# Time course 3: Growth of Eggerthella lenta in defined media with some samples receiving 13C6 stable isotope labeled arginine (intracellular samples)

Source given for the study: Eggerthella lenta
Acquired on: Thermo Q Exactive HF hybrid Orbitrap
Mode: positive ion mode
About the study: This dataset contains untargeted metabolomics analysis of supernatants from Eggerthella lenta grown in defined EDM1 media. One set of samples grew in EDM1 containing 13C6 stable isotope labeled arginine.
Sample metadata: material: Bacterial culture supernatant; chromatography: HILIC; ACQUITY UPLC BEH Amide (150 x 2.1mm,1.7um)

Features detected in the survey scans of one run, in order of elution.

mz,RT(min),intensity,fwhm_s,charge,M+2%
110.5219,2.53,6.1e4,20,-,-
231.1303,2.53,6.0e4,3,-,-
152.0475,2.53,5.1e4,20,-,-
97.9728,2.53,4.5e4,11,-,-
363.7898,2.53,3.9e4,6,-,-
494.8129,2.53,3.2e4,6,-,-
536.7274,2.53,3.1e4,5,-,-
154.1229,2.53,3.0e4,11,-,-
343.2120,2.53,2.9e4,11,-,-
182.9767,2.54,1.7e5,14,-,-
141.1023,2.54,4.4e4,10,-,-
99.0138,2.55,9.7e4,6,-,-
217.0980,2.55,6.5e4,14,-,-
144.9712,2.55,5.5e4,19,-,-
215.0355,2.55,4.4e4,9,-,-
357.8240,2.55,4.2e4,6,-,-
177.9802,2.55,4.1e4,15,-,-
314.0146,2.55,3.6e4,6,-,-
88.0217,2.55,3.6e4,9,-,-
187.0169,2.55,3.5e4,7,-,-
153.1024,2.55,3.4e4,9,-,-
394.7934,2.55,2.9e4,6,-,-
214.0706,2.55,3.3e5,5,-,-
109.0225,2.55,4.6e4,7,-,-
206.0669,2.55,3.3e4,5,-,-
90.0915,2.56,3.5e4,16,-,-
71.9722,2.56,3.2e4,21,-,-
146.9481,2.56,2.9e4,8,-,-
214.1489,2.57,2.7e5,24,-,-
141.9287,2.57,5.9e4,11,-,-
144.9514,2.57,5.7e4,13,-,-
140.9668,2.57,5.5e4,6,-,-
143.1180,2.57,3.7e4,7,-,-
119.9753,2.57,3.6e4,12,-,-
214.0673,2.58,1.8e5,4,-,-
301.2852,2.58,9.5e4,16,-,-
141.9701,2.58,5.3e4,10,-,-
99.9691,2.58,4.3e4,3,-,-
198.1338,2.58,3.6e4,11,-,-
180.1502,2.58,3.4e4,5,-,-
